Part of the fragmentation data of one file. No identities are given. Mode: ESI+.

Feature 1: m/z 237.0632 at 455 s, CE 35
[194.096, 100]
[192.081, 18]
[195.100, 16]
[193.087, 3]

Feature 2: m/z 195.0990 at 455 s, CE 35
[195.100, 100]
[130.017, 50]
[89.061, 33]
[129.022, 21]
[59.050, 18]
[129.020, 14]
[193.088, 13]
[148.029, 13]
[113.965, 12]
[128.021, 12]
[130.019, 10]
[102.023, 9]
[193.090, 9]
[133.087, 7]
[112.008, 7]
[107.002, 6]
[92.116, 6]
[131.976, 5]
[153.034, 4]
[147.032, 4]
[84.013, 3]
[73.030, 3]

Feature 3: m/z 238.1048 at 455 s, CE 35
[221.154, 100]
[194.096, 99]
[206.130, 30]
[193.122, 25]
[195.100, 21]
[192.081, 18]
[222.157, 17]
[238.106, 13]
[179.107, 10]
[164.083, 6]
[151.075, 5]
[193.085, 5]
[207.133, 4]
[177.091, 3]
[194.123, 3]
[178.100, 3]
[194.127, 3]
[180.112, 3]
[196.104, 2]

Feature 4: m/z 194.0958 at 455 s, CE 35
[194.096, 100]
[128.019, 32]
[130.018, 16]
[59.050, 13]
[129.022, 11]
[89.060, 10]
[146.030, 7]
[192.081, 7]
[100.025, 7]
[146.032, 7]
[161.096, 5]
[110.010, 4]
[105.004, 4]
[192.083, 4]
[148.029, 4]
[86.994, 3]
[147.032, 3]
[151.036, 3]
[133.087, 3]
[147.033, 3]
[102.023, 3]
[82.015, 2]
[112.008, 2]
[113.965, 2]
[118.036, 2]
[192.141, 2]
[101.027, 2]
[133.067, 2]
[111.011, 2]
[107.002, 2]
[162.102, 2]
[137.098, 2]
[68.984, 1]
[88.992, 1]
[131.976, 1]
[87.045, 1]

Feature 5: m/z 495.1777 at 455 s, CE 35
[259.084, 100]
[260.087, 18]
[259.059, 5]
[259.046, 4]

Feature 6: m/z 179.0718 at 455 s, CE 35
[56.966, 100]
[97.992, 44]
[116.002, 31]
[120.082, 19]
[59.050, 8]
[73.030, 7]
[113.965, 7]
[89.061, 7]
[92.116, 5]
[134.014, 3]
[111.969, 3]
[88.023, 3]
[121.102, 3]

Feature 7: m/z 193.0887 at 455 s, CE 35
[128.019, 100]
[130.018, 22]
[146.030, 19]
[100.025, 19]
[193.087, 17]
[110.010, 17]
[129.022, 17]
[193.090, 16]
[59.050, 12]
[86.994, 9]
[82.015, 8]
[151.036, 8]
[146.032, 7]
[105.005, 6]
[148.029, 6]
[161.098, 5]
[118.036, 4]
[147.032, 4]
[68.983, 4]
[89.061, 4]
[112.008, 4]
[165.072, 4]
[102.023, 3]
[191.075, 3]
[92.118, 2]
[111.011, 2]

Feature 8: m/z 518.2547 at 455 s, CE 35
[237.102, 100]
[237.106, 43]
[194.097, 37]
[194.099, 26]
[238.106, 19]
[238.109, 15]
[84.082, 13]
[237.080, 7]
[195.101, 5]
[192.083, 5]
[92.117, 4]
[284.169, 4]

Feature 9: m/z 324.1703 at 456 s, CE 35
[199.052, 100]
[88.076, 68]
[237.102, 54]
[184.028, 51]
[237.106, 42]
[194.096, 40]
[109.045, 33]
[201.049, 29]
[194.100, 27]
[186.026, 15]
[200.055, 14]
[164.083, 12]
[238.106, 11]
[238.109, 7]
[192.081, 7]
[195.100, 6]
[185.032, 6]
[195.103, 5]
[192.084, 5]
[89.080, 4]
[72.082, 3]
[237.080, 3]
[89.109, 3]
[87.092, 3]
[169.005, 3]
[70.066, 2]
[237.068, 2]

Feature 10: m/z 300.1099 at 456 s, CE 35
[259.084, 100]
[259.089, 88]
[260.087, 20]
[259.059, 6]
[259.046, 4]

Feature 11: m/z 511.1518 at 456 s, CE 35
[275.058, 100]
[276.061, 19]
[276.066, 7]
[275.031, 6]
[277.062, 5]
[275.016, 4]
[92.117, 3]
[277.059, 2]

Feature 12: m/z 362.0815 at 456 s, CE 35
[321.055, 100]
[321.061, 83]
[339.065, 47]
[84.961, 30]
[311.070, 26]
[268.065, 20]
[322.058, 20]
[90.978, 19]
[293.060, 18]
[311.076, 17]
[322.064, 16]
[293.064, 16]
[56.966, 16]
[268.069, 14]
[340.074, 13]
[250.056, 7]
[92.116, 7]
[158.965, 5]
[322.060, 5]
[321.019, 5]
[226.954, 4]
[270.048, 4]
[362.087, 4]

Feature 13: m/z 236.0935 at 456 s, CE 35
[194.096, 100]
[192.081, 19]
[195.100, 10]
[193.087, 3]
[220.075, 3]

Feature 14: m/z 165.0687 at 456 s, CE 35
[84.960, 100]
[102.971, 14]
[125.987, 5]
[143.998, 5]
[100.026, 5]
[120.982, 3]
[118.036, 2]
[92.118, 2]
[82.015, 2]
[107.087, 2]

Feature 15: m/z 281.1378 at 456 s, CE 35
[237.102, 100]
[194.096, 54]
[238.105, 14]
[192.081, 10]
[195.100, 7]
[279.195, 6]
[192.084, 6]
[237.080, 5]
[195.103, 5]
[237.069, 4]

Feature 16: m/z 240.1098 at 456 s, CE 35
[195.100, 100]
[238.105, 62]
[193.084, 19]
[196.103, 17]
[194.097, 13]
[221.079, 3]
[192.080, 3]

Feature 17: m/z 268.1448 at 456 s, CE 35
[98.985, 100]
[237.102, 67]
[237.106, 42]
[194.097, 40]
[194.099, 27]
[90.978, 17]
[238.109, 14]
[192.083, 10]
[195.102, 6]
[59.050, 6]

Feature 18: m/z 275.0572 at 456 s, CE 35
[114.128, 100]
[72.082, 11]
[275.058, 10]
[123.026, 7]
[121.066, 7]
[175.076, 6]
[86.097, 5]
[88.076, 5]
[189.128, 4]
[189.130, 4]
[115.133, 3]
[170.960, 2]
[273.170, 2]

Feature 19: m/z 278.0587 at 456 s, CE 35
[194.096, 100]
[237.102, 91]
[149.023, 36]
[195.103, 18]
[238.105, 16]
[192.081, 16]
[192.084, 16]
[238.109, 8]
[189.129, 4]
[121.066, 3]
[57.071, 3]
[276.064, 3]

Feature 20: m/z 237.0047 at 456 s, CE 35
[194.096, 100]
[192.081, 18]
[195.100, 18]
[193.086, 4]

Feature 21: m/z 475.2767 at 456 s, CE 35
[237.102, 100]
[194.096, 62]
[238.105, 38]
[221.154, 33]
[195.100, 20]
[192.081, 12]
[238.180, 10]
[222.160, 6]
[206.130, 6]
[237.079, 5]
[193.122, 5]
[239.112, 4]
[193.089, 4]
[237.069, 4]
[239.187, 2]
[179.109, 2]
[194.072, 2]

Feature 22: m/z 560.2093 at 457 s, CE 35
[199.052, 100]
[324.116, 63]
[184.029, 43]
[109.045, 17]
[201.052, 14]
[200.055, 12]
[325.119, 12]
[326.113, 12]
[164.083, 8]
[186.026, 6]
[185.035, 5]
[199.026, 4]
[169.008, 3]
[90.978, 3]

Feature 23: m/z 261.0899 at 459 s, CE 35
[201.049, 100]
[186.025, 53]
[200.055, 17]
[218.075, 15]
[202.052, 13]
[90.978, 11]
[164.083, 10]
[185.032, 8]
[199.052, 5]
[187.029, 5]
[171.004, 4]
[201.023, 4]
[261.091, 3]
[217.085, 3]
[165.089, 3]
[259.096, 3]
[184.031, 3]
[180.104, 2]

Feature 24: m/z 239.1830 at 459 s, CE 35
[221.154, 100]
[194.097, 77]
[237.102, 42]
[195.100, 37]
[206.130, 24]
[222.157, 20]
[193.123, 17]
[192.081, 14]
[164.083, 14]
[179.107, 13]
[151.075, 9]
[193.085, 9]
[221.123, 4]
[191.110, 4]
[194.072, 4]
[89.061, 3]
[196.106, 3]
[237.080, 2]

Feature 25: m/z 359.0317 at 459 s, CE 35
[359.037, 100]

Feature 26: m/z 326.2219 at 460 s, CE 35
[326.223, 100]
[174.091, 39]
[98.985, 24]
[175.097, 5]
[88.076, 4]
[174.995, 3]
[237.106, 2]
[257.169, 2]
[229.173, 2]
[194.099, 2]

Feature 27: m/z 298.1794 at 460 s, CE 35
[84.081, 100]
[259.084, 84]
[298.181, 38]
[98.097, 26]
[250.943, 6]
[232.932, 6]
[84.961, 4]
[85.086, 4]

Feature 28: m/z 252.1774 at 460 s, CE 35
[252.176, 100]
[59.050, 13]
[192.121, 9]
[98.986, 7]
[84.961, 7]
[210.132, 6]
[149.077, 5]
[101.061, 5]
[151.093, 4]

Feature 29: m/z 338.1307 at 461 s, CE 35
[199.052, 100]
[184.029, 60]
[338.131, 51]
[201.049, 29]
[109.045, 29]
[164.085, 13]
[200.058, 12]
[186.028, 12]

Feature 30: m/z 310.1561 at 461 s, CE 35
[114.128, 100]
[209.036, 68]
[310.157, 60]
[72.082, 42]
[145.065, 35]
[174.068, 26]
[211.037, 17]
[210.043, 9]
[74.098, 8]
[115.132, 3]
[98.985, 3]

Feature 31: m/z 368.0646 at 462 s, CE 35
[243.001, 100]
[109.045, 74]
[227.978, 73]
[244.999, 71]
[229.976, 46]
[368.066, 44]
[164.083, 32]
[134.073, 14]
[244.004, 11]
[149.061, 9]
[212.958, 9]
[228.985, 7]
[242.979, 5]

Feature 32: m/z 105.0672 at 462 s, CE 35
[64.017, 100]
[92.120, 31]

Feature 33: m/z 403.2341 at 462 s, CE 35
[403.236, 100]
[188.146, 1]

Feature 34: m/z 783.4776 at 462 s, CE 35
[403.236, 100]
[404.239, 26]
[403.186, 5]
[403.162, 3]

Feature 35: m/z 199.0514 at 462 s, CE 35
[74.097, 100]
[184.029, 70]
[199.052, 60]
[125.003, 45]
[100.077, 35]
[186.026, 23]
[90.978, 19]
[164.085, 19]
[169.007, 18]
[106.993, 18]
[128.952, 15]
[158.005, 14]
[176.015, 12]
[134.074, 10]
[72.046, 7]
[97.009, 6]

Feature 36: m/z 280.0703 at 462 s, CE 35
[149.023, 100]
[234.961, 64]
[280.071, 61]
[84.960, 47]
[216.954, 28]
[239.092, 26]
[237.104, 14]
[194.098, 13]

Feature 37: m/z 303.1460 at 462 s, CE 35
[199.052, 100]
[201.052, 60]
[258.089, 60]
[260.087, 29]
[184.028, 25]
[186.028, 19]
[216.079, 15]
[90.977, 15]
[164.086, 11]
[200.058, 11]
[218.079, 9]
[259.097, 9]
[202.055, 7]

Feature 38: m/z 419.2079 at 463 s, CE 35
[419.210, 100]

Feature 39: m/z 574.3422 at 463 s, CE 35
[155.107, 100]
[155.109, 65]
[103.040, 46]
[89.061, 18]
[99.045, 17]
[156.112, 17]
[87.045, 17]
[83.087, 8]
[92.117, 7]

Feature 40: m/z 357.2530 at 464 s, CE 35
[357.253, 100]
[286.180, 63]
[168.177, 59]
[90.978, 33]
[174.094, 25]
